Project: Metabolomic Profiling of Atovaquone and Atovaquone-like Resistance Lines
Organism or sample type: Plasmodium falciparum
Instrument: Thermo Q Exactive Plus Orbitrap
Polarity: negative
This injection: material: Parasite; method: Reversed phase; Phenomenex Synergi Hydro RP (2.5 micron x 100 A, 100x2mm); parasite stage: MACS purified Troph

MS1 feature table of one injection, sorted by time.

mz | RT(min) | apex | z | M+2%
158.939 | 9.05 | 1.1e5 | - | -
154.087 | 9.05 | 1.1e5 | - | -
174.947 | 9.05 | 1.0e5 | - | -
157.012 | 9.06 | 1.3e5 | - | -
256.996 | 9.06 | 9.6e4 | - | -
267.046 | 9.09 | 2.3e5 | - | -
284.990 | 9.12 | 1.8e5 | - | -
198.054 | 9.12 | 9.8e4 | - | -
110.976 | 9.13 | 7.1e5 | - | -
143.021 | 9.14 | 2.1e5 | - | -
219.143 | 9.15 | 4.6e5 | - | -
204.124 | 9.15 | 4.0e5 | - | -
197.043 | 9.15 | 2.0e5 | - | -
101.934 | 9.15 | 1.9e5 | - | -
195.099 | 9.15 | 1.6e5 | - | -
94.981 | 9.15 | 1.3e5 | - | -
162.077 | 9.18 | 3.2e5 | - | -
229.012 | 9.18 | 2.5e5 | - | -
113.022 | 9.18 | 2.5e5 | - | -
381.009 | 9.18 | 1.5e5 | - | -
143.071 | 9.18 | 1.4e5 | - | -
157.048 | 9.18 | 1.1e5 | - | -
316.979 | 9.19 | 1.4e5 | - | -
85.029 | 9.19 | 1.2e5 | - | -
192.088 | 9.22 | 1.2e5 | - | -
176.002 | 9.22 | 1.1e5 | - | -
114.934 | 9.23 | 3.4e5 | - | -
159.939 | 9.23 | 2.2e5 | - | -
118.927 | 9.23 | 2.1e5 | - | -
101.024 | 9.23 | 1.5e5 | - | -
161.936 | 9.23 | 9.6e4 | - | -
190.994 | 9.27 | 1.3e5 | - | -
144.967 | 9.28 | 7.0e5 | - | -
171.986 | 9.28 | 4.6e5 | - | -
244.998 | 9.28 | 3.9e5 | 1 | -
131.944 | 9.28 | 3.3e5 | 1 | -
199.022 | 9.28 | 1.6e5 | - | -
184.986 | 9.28 | 1.4e5 | - | -
327.001 | 9.28 | 1.3e5 | - | -
236.999 | 9.28 | 1.2e5 | - | -
154.996 | 9.29 | 4.7e5 | 1 | -
251.015 | 9.29 | 4.1e5 | - | -
206.968 | 9.29 | 3.9e5 | - | -
104.043 | 9.29 | 3.0e5 | - | -
279.010 | 9.29 | 1.2e5 | - | -
157.123 | 9.30 | 4.2e5 | - | -
146.964 | 9.30 | 2.2e5 | - | -
143.108 | 9.30 | 2.0e5 | - | -
306.050 | 9.30 | 2.0e5 | - | -
246.135 | 9.30 | 1.9e5 | 1 | -
159.122 | 9.30 | 1.3e5 | - | -
180.088 | 9.31 | 4.7e5 | - | -
267.066 | 9.31 | 2.2e5 | - | -
100.040 | 9.31 | 1.9e5 | - | -
149.061 | 9.31 | 1.4e5 | - | -
162.893 | 9.31 | 1.4e5 | - | -
222.098 | 9.31 | 1.2e5 | - | -
262.166 | 9.31 | 1.1e5 | - | -
121.031 | 9.34 | 1.4e5 | - | -
317.101 | 9.37 | 9.4e4 | - | -
540.031 | 9.44 | 2.7e5 | 1 | -
601.078 | 9.44 | 1.8e5 | 2 | -
711.090 | 9.45 | 1.1e5 | 1 | -
698.079 | 9.46 | 1.4e5 | - | -
119.035 | 9.47 | 2.9e5 | - | -
744.106 | 9.54 | 3.0e5 | 1 | 6
760.080 | 9.54 | 2.0e5 | 1 | 6
364.119 | 9.57 | 9.9e4 | 1 | -
134.895 | 9.59 | 2.8e5 | - | -
222.999 | 9.59 | 1.3e5 | - | -
136.892 | 9.59 | 1.0e5 | - | -
320.093 | 9.70 | 3.3e5 | 1 | -
154.928 | 9.74 | 9.7e4 | - | -
297.067 | 9.82 | 2.0e5 | - | -
200.166 | 9.83 | 1.8e5 | - | -
161.046 | 9.83 | 9.2e4 | - | -
313.081 | 9.87 | 3.8e5 | - | -
144.030 | 9.88 | 1.9e5 | - | -
213.017 | 9.91 | 4.6e5 | 1 | -
245.114 | 9.91 | 2.4e5 | 1 | -
160.999 | 9.92 | 1.7e5 | - | -
148.007 | 10.06 | 2.1e5 | - | -
155.033 | 10.06 | 9.2e4 | - | -
373.308 | 10.07 | 2.6e5 | - | -
227.054 | 10.10 | 2.3e5 | 1 | -
127.040 | 10.10 | 2.0e5 | - | -
405.032 | 10.11 | 2.8e5 | 1 | -
345.011 | 10.11 | 1.1e5 | - | -
205.029 | 10.13 | 2.0e5 | - | -
454.174 | 10.14 | 9.1e4 | - | -
229.069 | 10.15 | 1.1e5 | - | -
267.046 | 10.17 | 1.8e5 | - | -
429.370 | 10.17 | 1.3e5 | - | -
260.976 | 10.17 | 1.3e5 | - | -
390.144 | 10.17 | 1.1e5 | - | -
199.023 | 10.17 | 9.3e4 | - | -
310.170 | 10.19 | 3.4e5 | - | -
276.199 | 10.20 | 4.0e5 | 1 | 4
372.171 | 10.20 | 3.8e5 | - | -
274.203 | 10.20 | 2.5e5 | 1 | -
306.229 | 10.20 | 2.0e5 | - | -
116.973 | 10.20 | 1.9e5 | - | -
451.352 | 10.20 | 9.9e4 | - | -
181.010 | 10.24 | 2.3e5 | - | -
282.169 | 10.24 | 1.5e5 | 1 | -
272.140 | 10.24 | 1.2e5 | - | -
275.203 | 10.24 | 9.1e4 | - | -
378.188 | 10.25 | 2.3e5 | - | -
256.996 | 10.25 | 1.2e5 | - | -
171.028 | 10.26 | 3.7e5 | - | -
305.023 | 10.26 | 2.9e5 | 1 | -
174.993 | 10.26 | 2.3e5 | - | -
334.141 | 10.26 | 9.3e4 | - | -
209.005 | 10.27 | 2.2e5 | - | -
369.022 | 10.30 | 4.9e5 | 1 | -
445.017 | 10.30 | 1.4e5 | - | -
216.854 | 10.30 | 1.3e5 | - | -
384.033 | 10.30 | 1.0e5 | - | -
445.009 | 10.30 | 9.8e4 | - | -
710.099 | 10.30 | 9.1e4 | - | -
289.214 | 10.31 | 2.0e5 | 1 | -
695.088 | 10.31 | 1.9e5 | 1 | -
348.038 | 10.31 | 1.1e5 | - | -
159.066 | 10.33 | 1.5e5 | - | -
687.088 | 10.33 | 9.3e4 | - | -
210.150 | 10.34 | 6.3e5 | 1 | -
540.206 | 10.34 | 5.6e5 | 1 | -
259.130 | 10.34 | 5.5e5 | 1 | -
665.106 | 10.34 | 4.7e5 | 1 | -
229.012 | 10.34 | 4.2e5 | - | -
513.211 | 10.34 | 2.8e5 | 1 | -
505.167 | 10.34 | 2.5e5 | 1 | -
285.255 | 10.34 | 1.8e5 | 1 | -
415.035 | 10.34 | 1.8e5 | - | -
199.059 | 10.34 | 1.6e5 | - | -
337.045 | 10.34 | 1.6e5 | - | -
657.106 | 10.34 | 1.5e5 | - | -
360.964 | 10.34 | 1.4e5 | - | -
375.189 | 10.34 | 1.3e5 | - | -
341.026 | 10.34 | 1.2e5 | - | -
341.318 | 10.34 | 1.0e5 | - | -
359.292 | 10.34 | 1.0e5 | - | -
190.018 | 10.34 | 1.0e5 | - | -
117.056 | 10.35 | 7.2e5 | 1 | -
635.124 | 10.35 | 5.0e5 | 1 | 8
199.001 | 10.35 | 3.3e5 | - | -
127.040 | 10.35 | 3.2e5 | - | -
230.022 | 10.35 | 3.1e5 | 1 | -
343.041 | 10.35 | 2.6e5 | 1 | -
801.251 | 10.35 | 1.9e5 | 1 | -
136.077 | 10.35 | 1.7e5 | - | -
579.104 | 10.35 | 1.6e5 | - | -
155.463 | 10.35 | 1.2e5 | - | -
566.099 | 10.35 | 9.6e4 | - | -
171.066 | 10.36 | 3.9e5 | 1 | -
384.149 | 10.36 | 1.6e5 | 1 | -
158.527 | 10.36 | 1.5e5 | - | -
237.092 | 10.37 | 5.7e5 | - | -
129.056 | 10.37 | 2.7e5 | - | -
131.944 | 10.37 | 2.6e5 | - | -
189.008 | 10.37 | 2.2e5 | - | -
275.045 | 10.37 | 1.3e5 | - | -
416.983 | 10.37 | 1.1e5 | - | -
581.153 | 10.37 | 1.0e5 | - | -
261.030 | 10.38 | 5.2e5 | - | -
415.026 | 10.38 | 4.8e5 | 1 | -
159.939 | 10.38 | 3.7e5 | - | -
132.924 | 10.38 | 3.2e5 | - | -
206.119 | 10.38 | 2.2e5 | - | -
230.870 | 10.38 | 1.5e5 | - | -
128.950 | 10.38 | 1.4e5 | - | -
113.926 | 10.38 | 1.2e5 | - | -
218.981 | 10.38 | 1.2e5 | - | -
354.138 | 10.38 | 1.1e5 | - | -
189.980 | 10.38 | 1.1e5 | - | -
237.020 | 10.38 | 9.2e4 | - | -
201.026 | 10.39 | 3.7e5 | 1 | 14
220.996 | 10.39 | 3.2e5 | 1 | -
245.034 | 10.39 | 3.0e5 | - | -
220.960 | 10.39 | 2.6e5 | - | -
158.939 | 10.39 | 2.4e5 | - | -
254.959 | 10.39 | 2.3e5 | - | -
238.969 | 10.39 | 2.2e5 | - | -
222.956 | 10.39 | 1.0e5 | - | -
263.007 | 10.40 | 1.3e5 | - | -
374.993 | 10.42 | 6.1e5 | 1 | -
316.979 | 10.42 | 5.4e5 | 1 | 38
392.966 | 10.42 | 2.2e5 | 1 | 35
247.014 | 10.42 | 1.8e5 | - | -
343.033 | 10.42 | 1.6e5 | - | -
456.996 | 10.42 | 1.4e5 | 1 | -
302.964 | 10.42 | 1.4e5 | - | -
360.977 | 10.42 | 1.2e5 | - | -
188.972 | 10.42 | 1.1e5 | - | -
284.991 | 10.43 | 4.6e5 | 1 | -
210.932 | 10.43 | 1.3e5 | - | -
255.010 | 10.43 | 1.1e5 | - | -
237.975 | 10.43 | 1.0e5 | 1 | -
398.982 | 10.43 | 9.8e4 | - | -
381.010 | 10.44 | 3.3e5 | 1 | -
